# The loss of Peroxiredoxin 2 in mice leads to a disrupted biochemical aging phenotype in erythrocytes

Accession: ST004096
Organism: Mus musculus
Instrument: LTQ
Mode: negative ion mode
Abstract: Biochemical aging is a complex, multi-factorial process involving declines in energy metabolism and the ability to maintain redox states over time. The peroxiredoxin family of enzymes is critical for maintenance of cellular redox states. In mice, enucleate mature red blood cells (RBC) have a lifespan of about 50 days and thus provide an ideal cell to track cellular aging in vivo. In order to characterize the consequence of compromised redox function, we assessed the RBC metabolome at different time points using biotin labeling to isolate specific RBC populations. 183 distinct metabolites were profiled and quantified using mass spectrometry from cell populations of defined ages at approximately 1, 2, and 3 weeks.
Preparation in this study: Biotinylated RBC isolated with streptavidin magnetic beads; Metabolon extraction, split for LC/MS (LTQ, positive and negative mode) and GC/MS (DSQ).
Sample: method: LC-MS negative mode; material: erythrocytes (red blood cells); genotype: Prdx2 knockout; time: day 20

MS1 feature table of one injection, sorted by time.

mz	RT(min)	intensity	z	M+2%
202.2	5.63	3.6e3	-	-
726.4	5.64	1.1e4	-	-
822.5	5.64	1.0e4	-	-
408.5	5.64	9.3e3	-	-
216.4	5.64	8.1e3	-	-
795.6	5.64	7.2e3	-	-
462.6	5.64	6.5e3	-	-
736.5	5.64	5.2e3	-	-
839.7	5.64	5.2e3	-	-
360.3	5.64	4.3e3	-	-
817.3	5.64	3.2e3	-	-
476.5	5.64	1.1e4	-	-
244.3	5.64	9.8e3	-	-
211.1	5.64	9.7e3	-	-
604.6	5.64	8.6e3	-	-
334.9	5.64	6.8e3	-	-
556.2	5.64	5.9e3	-	-
388.9	5.64	5.5e3	-	-
436.5	5.64	3.3e3	-	-
722.9	5.65	9.4e3	-	-
343.4	5.65	8.8e3	-	-
878.3	5.65	8.0e3	-	-
695.6	5.65	7.0e3	-	-
429.4	5.65	6.9e3	-	-
443.2	5.65	6.8e3	-	-
615.2	5.65	4.3e3	-	-
844.2	5.66	1.0e4	-	-
629.4	5.66	7.5e3	-	-
226.4	5.66	7.3e3	-	-
729.1	5.66	7.3e3	1	-
804.6	5.66	7.2e3	-	-
580.4	5.66	5.8e3	-	-
810.4	5.66	4.9e3	1	-
926.5	5.66	4.6e3	-	-
294.3	5.66	3.3e3	-	-
459.5	5.67	9.7e3	-	-
816.3	5.67	9.7e3	-	-
222.2	5.67	9.3e3	-	-
271.7	5.67	7.5e3	-	-
845.6	5.67	6.5e3	-	-
223.2	5.67	5.0e3	-	-
288.3	5.67	4.8e3	-	-
766.5	5.67	4.2e3	-	-
891.4	5.67	3.9e3	-	-
663.7	5.67	8.0e3	-	-
400.4	5.67	6.4e3	-	-
613.4	5.67	5.3e3	-	-
427.2	5.67	5.0e3	-	-
289.2	5.67	4.9e3	-	-
357.4	5.67	4.4e3	-	-
273.2	5.67	2.9e3	-	-
624.6	5.67	2.6e3	-	-
625.1	5.67	2.0e3	-	-
698.5	5.67	2.0e3	-	-
349.4	5.68	1.1e4	-	-
795.2	5.68	1.0e4	-	-
680.0	5.68	8.8e3	1	-
526.3	5.68	8.7e3	-	-
448.4	5.68	8.4e3	1	-
817.8	5.68	6.5e3	-	-
689.4	5.68	5.0e3	-	-
378.4	5.68	4.6e3	-	-
710.2	5.68	3.9e3	-	-
224.3	5.68	3.4e3	-	-
910.2	5.68	2.7e3	-	-
800.4	5.68	2.3e3	-	-
360.6	5.69	5.7e3	-	-
307.3	5.69	4.8e3	-	-
881.8	5.69	4.7e3	-	-
681.9	5.69	4.4e3	-	-
274.7	5.69	3.5e3	-	-
457.5	5.69	3.5e3	-	-
742.5	5.69	3.0e3	-	-
495.5	5.70	7.7e3	-	-
464.7	5.70	7.6e3	1	-
415.4	5.70	6.7e3	-	-
310.4	5.70	6.5e3	-	-
664.7	5.70	5.0e3	-	-
889.8	5.70	4.7e3	-	-
369.4	5.70	4.7e3	-	-
673.6	5.70	4.1e3	-	-
263.2	5.70	4.0e3	-	-
484.4	5.70	4.0e3	-	-
607.0	5.70	3.6e3	-	-
391.4	5.70	3.4e3	-	-
508.0	5.70	3.1e3	-	-
543.5	5.70	3.1e3	-	-
530.6	5.70	2.7e3	-	-
419.6	5.70	7.0e3	-	-
595.7	5.70	5.1e3	-	-
845.2	5.70	4.2e3	-	-
384.5	5.70	3.9e3	-	-
512.3	5.70	3.8e3	-	-
238.3	5.70	3.6e3	-	-
610.0	5.70	3.1e3	-	-
779.1	5.71	1.1e4	-	-
392.4	5.71	8.6e3	-	-
407.6	5.71	7.9e3	-	-
775.5	5.71	7.0e3	-	-
400.1	5.71	6.6e3	-	-
474.6	5.71	4.8e3	-	-
612.8	5.71	2.9e3	-	-
746.9	5.71	2.4e3	-	-
765.2	5.71	8.2e3	-	-
862.9	5.71	6.6e3	-	-
595.2	5.71	6.4e3	-	-
471.4	5.71	4.0e3	-	-
482.8	5.72	1.1e4	-	-
144.1	5.72	8.9e3	-	-
234.2	5.72	6.5e3	-	-
522.6	5.72	4.9e3	-	-
422.5	5.72	4.5e3	-	-
376.3	5.72	4.2e3	-	-
803.7	5.72	3.0e3	-	-
881.4	5.72	2.8e3	-	-
714.7	5.72	2.1e3	-	-
402.2	5.73	1.0e4	-	-
807.5	5.73	1.0e4	-	-
887.1	5.73	7.4e3	-	-
502.4	5.73	5.4e3	-	-
555.4	5.73	5.0e3	-	-
370.4	5.73	4.3e3	-	-
426.5	5.73	4.1e3	-	-
217.1	5.73	4.1e3	-	-
296.3	5.73	3.7e3	-	-
840.5	5.73	2.7e3	-	-
720.7	5.73	7.6e3	-	-
401.3	5.73	5.8e3	-	-
370.7	5.73	5.2e3	-	-
882.1	5.73	5.1e3	-	-
824.3	5.73	4.4e3	-	-
582.1	5.73	4.1e3	-	-
415.2	5.73	3.3e3	-	-
850.6	5.73	3.2e3	-	-
274.2	5.73	3.2e3	-	-
901.7	5.73	2.9e3	-	-
531.3	5.73	2.0e3	-	-
340.5	5.74	8.3e3	-	-
114.2	5.74	7.7e3	-	-
885.8	5.74	7.6e3	-	-
618.0	5.74	6.0e3	-	-
709.2	5.74	5.5e3	-	-
520.5	5.74	4.9e3	-	-
202.3	5.74	4.1e3	-	-
495.4	5.74	4.1e3	-	-
890.4	5.74	4.0e3	-	-
651.8	5.74	3.9e3	-	-
258.3	5.74	3.6e3	-	-
457.3	5.74	2.9e3	-	-
860.2	5.75	1.1e4	-	-
399.2	5.75	1.0e4	-	-
719.6	5.75	1.0e4	-	-
749.7	5.75	7.6e3	-	-
806.6	5.75	6.9e3	-	-
436.4	5.75	6.4e3	-	-
664.1	5.75	6.0e3	1	-
128.2	5.75	5.3e3	-	-
397.5	5.75	5.2e3	-	-
484.4	5.75	5.1e3	-	-
888.3	5.75	5.0e3	-	-
427.6	5.75	3.7e3	-	-
444.3	5.76	8.3e3	-	-
111.1	5.76	8.2e3	-	-
441.2	5.76	7.2e3	-	-
348.4	5.76	6.8e3	-	-
826.5	5.76	6.2e3	-	-
722.6	5.76	5.3e3	-	-
845.0	5.76	4.7e3	-	-
681.3	5.76	4.4e3	-	-
485.5	5.76	3.5e3	-	-
452.3	5.76	1.1e4	-	-
242.4	5.76	9.8e3	-	-
872.1	5.76	8.0e3	-	-
388.9	5.76	7.0e3	-	-
593.7	5.76	6.8e3	-	-
375.3	5.76	6.2e3	-	-
374.5	5.76	5.4e3	-	-
569.6	5.76	3.9e3	-	-
156.3	5.76	3.8e3	-	-
504.9	5.76	3.7e3	-	-
412.8	5.76	3.7e3	-	-
864.7	5.76	3.3e3	-	-
740.6	5.77	9.2e3	-	-
662.9	5.77	8.9e3	-	-
298.4	5.77	8.2e3	-	-
796.3	5.77	8.0e3	-	-
519.5	5.77	6.9e3	-	-
235.3	5.77	6.7e3	-	-
580.0	5.77	6.2e3	-	-
679.9	5.77	6.1e3	-	-
623.8	5.77	5.6e3	-	-
414.5	5.77	4.7e3	-	-
707.2	5.77	3.6e3	-	-
748.6	5.77	3.3e3	-	-
342.5	5.77	3.1e3	-	-
871.3	5.78	8.1e3	-	-
465.1	5.78	7.4e3	-	-
680.6	5.78	7.3e3	-	-
848.3	5.78	7.0e3	-	-
358.3	5.78	5.2e3	-	-
723.5	5.78	5.1e3	1	-
605.0	5.78	5.0e3	-	-
606.0	5.78	4.6e3	-	-
869.4	5.78	4.5e3	-	-
506.4	5.78	1.0e4	-	-
505.7	5.78	9.1e3	-	-
877.6	5.78	6.6e3	-	-
846.1	5.78	6.0e3	-	-
694.1	5.78	5.7e3	-	-
467.5	5.78	5.6e3	-	-
507.8	5.78	4.9e3	-	-
396.4	5.78	3.6e3	-	-
641.4	5.78	2.2e3	-	-
786.5	5.79	1.0e4	-	-
418.5	5.79	8.7e3	-	-
510.8	5.79	8.4e3	-	-
872.4	5.79	7.4e3	-	-
887.4	5.79	6.2e3	-	-
394.1	5.79	4.8e3	-	-
607.6	5.79	4.0e3	-	-
338.5	5.79	3.9e3	-	-
539.6	5.79	3.2e3	-	-
434.6	5.79	1.9e3	-	-
329.4	5.80	1.1e4	-	-
236.3	5.80	1.0e4	-	-
178.2	5.80	9.3e3	-	-
483.2	5.80	8.3e3	-	-
300.4	5.80	7.8e3	-	-
240.6	5.80	6.1e3	-	-
429.1	5.80	5.1e3	-	-
237.2	5.80	4.6e3	-	-
905.9	5.80	2.9e3	-	-
828.3	5.80	2.8e3	-	-
895.3	5.80	2.5e3	-	-
859.3	5.80	1.1e4	-	-
259.1	5.80	8.5e3	-	-
737.7	5.80	7.3e3	-	-
421.4	5.80	6.6e3	-	-
889.6	5.80	6.0e3	-	-
574.5	5.80	5.9e3	-	-
604.2	5.80	5.3e3	-	-
696.5	5.80	5.1e3	-	-
805.5	5.80	3.8e3	-	-
321.4	5.80	3.7e3	-	-
798.5	5.80	3.6e3	-	-
882.3	5.80	3.4e3	-	-
609.7	5.80	3.1e3	-	-
536.9	5.80	3.0e3	-	-
136.1	5.81	8.1e3	-	-
357.2	5.81	7.5e3	-	-
695.3	5.81	4.7e3	-	-
688.7	5.81	4.5e3	-	-
383.3	5.81	4.5e3	-	-
296.4	5.81	4.2e3	-	-
507.5	5.81	4.0e3	-	-
385.5	5.81	3.6e3	-	-
391.3	5.81	3.5e3	-	-
427.3	5.81	3.2e3	-	-
377.5	5.81	2.9e3	-	-
704.7	5.81	2.7e3	-	-
233.2	5.82	1.0e4	-	-
886.5	5.82	8.3e3	-	-
181.1	5.82	8.3e3	-	-
497.3	5.82	8.2e3	-	-
477.5	5.82	6.6e3	-	-
425.4	5.82	5.9e3	-	-
310.4	5.82	5.5e3	-	-
708.8	5.82	5.3e3	-	-
382.5	5.82	4.8e3	-	-
854.6	5.82	4.3e3	-	-
224.3	5.82	4.3e3	-	-
571.9	5.82	3.9e3	-	-
451.5	5.83	9.2e3	1	-
212.2	5.83	8.2e3	-	-
496.3	5.83	8.0e3	-	-
692.5	5.83	7.6e3	-	-
393.4	5.83	7.0e3	-	-
664.7	5.83	7.0e3	-	-
396.7	5.83	6.2e3	-	-
746.6	5.83	6.0e3	-	-
693.6	5.83	5.8e3	-	-
562.6	5.83	5.5e3	-	-
681.8	5.83	5.1e3	-	-
669.7	5.83	5.0e3	-	-
849.3	5.83	5.0e3	-	-
707.6	5.83	4.5e3	-	-
449.4	5.83	3.8e3	-	-
438.5	5.83	3.2e3	-	-
753.6	5.83	2.5e3	-	-
724.9	5.83	2.3e3	-	-
451.3	5.83	9.9e3	1	-
401.0	5.83	7.3e3	-	-
463.8	5.83	7.0e3	-	-
506.9	5.83	6.4e3	-	-
694.6	5.83	5.2e3	-	-
305.3	5.83	5.2e3	-	-
428.6	5.83	4.7e3	-	-
902.8	5.83	3.7e3	-	-
218.1	5.83	3.6e3	-	-
216.2	5.83	3.2e3	-	-
416.6	5.83	3.0e3	-	-
470.4	5.83	3.0e3	-	-
262.2	5.83	2.7e3	-	-
455.4	5.83	2.6e3	-	-
243.2	5.84	1.1e4	-	-
282.4	5.84	9.2e3	-	-
423.4	5.84	8.9e3	-	-
580.0	5.84	8.5e3	1	-
690.2	5.84	5.9e3	-	-
596.3	5.84	4.3e3	-	-
698.3	5.84	4.0e3	-	-
733.6	5.84	3.9e3	-	-
110.2	5.84	2.6e3	-	-
252.5	5.85	1.1e4	-	-
747.5	5.85	7.5e3	-	-
845.8	5.85	4.7e3	-	-
440.5	5.85	4.3e3	-	-
342.7	5.85	4.3e3	-	-
462.4	5.85	2.9e3	-	-
433.5	5.85	2.6e3	-	-
502.8	5.85	2.5e3	-	-
102.2	5.85	1.2e4	-	-
200.2	5.85	9.2e3	-	-
408.3	5.85	6.3e3	-	-
441.4	5.85	5.2e3	-	-
653.6	5.85	4.7e3	-	-
903.5	5.85	4.4e3	-	-
604.6	5.85	2.9e3	-	-
618.5	5.86	8.5e3	-	-
249.3	5.86	7.7e3	-	-
354.5	5.86	6.6e3	-	-
619.8	5.86	5.3e3	-	-
226.2	5.86	5.1e3	-	-
465.7	5.86	4.8e3	-	-
689.1	5.86	4.6e3	-	-
537.9	5.86	4.2e3	-	-
827.4	5.86	2.2e3	-	-
694.1	5.87	6.9e3	-	-
177.2	5.87	6.6e3	-	-
395.5	5.87	5.0e3	-	-
666.5	5.87	4.7e3	-	-
651.7	5.87	4.1e3	-	-
415.1	5.87	3.8e3	-	-
852.1	5.87	3.2e3	-	-
382.3	5.87	2.8e3	-	-
813.5	5.87	8.3e3	-	-
818.3	5.87	7.3e3	-	-
258.3	5.87	3.1e3	-	-
662.6	5.88	9.9e3	-	-
678.1	5.88	7.6e3	-	-
884.6	5.88	7.3e3	-	-
606.9	5.88	7.2e3	-	-
395.1	5.88	5.1e3	-	-
490.6	5.88	4.1e3	-	-
431.4	5.88	3.5e3	-	-
302.3	5.88	3.5e3	-	-
292.4	5.88	3.5e3	-	-
398.7	5.89	1.2e4	-	-
373.3	5.89	1.0e4	-	-
848.0	5.89	7.5e3	-	-
355.3	5.89	6.7e3	-	-
860.8	5.89	5.8e3	-	-
504.8	5.89	4.4e3	-	-
624.9	5.89	4.4e3	-	-
357.1	5.89	4.0e3	-	-
275.1	5.89	3.7e3	-	-
434.6	5.89	3.3e3	-	-
304.3	5.89	3.2e3	-	-
826.5	5.89	3.1e3	-	-
524.7	5.90	1.1e4	-	-
732.5	5.90	5.1e3	-	-
371.3	5.90	4.4e3	-	-
542.7	5.90	4.3e3	-	-
623.7	5.90	3.9e3	-	-
702.6	5.90	2.8e3	-	-
645.8	5.90	9.5e3	-	-
569.5	5.90	9.0e3	-	-
694.6	5.90	7.7e3	-	-
680.1	5.90	7.1e3	-	-
556.1	5.90	6.4e3	-	-
416.3	5.90	4.5e3	-	-
192.2	5.90	4.4e3	-	-
538.5	5.90	3.5e3	-	-
521.5	5.90	3.1e3	-	-
484.3	5.90	1.9e3	-	-
807.8	5.91	1.1e4	-	-
442.5	5.91	7.7e3	-	-
132.2	5.91	6.9e3	-	-
225.2	5.91	6.3e3	-	-
399.4	5.91	5.9e3	-	-
251.3	5.91	5.8e3	-	-
508.2	5.91	5.7e3	-	-
803.6	5.91	4.1e3	-	-
389.1	5.91	4.0e3	-	-
639.7	5.91	3.6e3	-	-
745.6	5.91	3.3e3	-	-
574.6	5.91	3.2e3	-	-
665.7	5.91	3.1e3	-	-
494.5	5.91	2.5e3	-	-
906.1	5.91	2.4e3	-	-
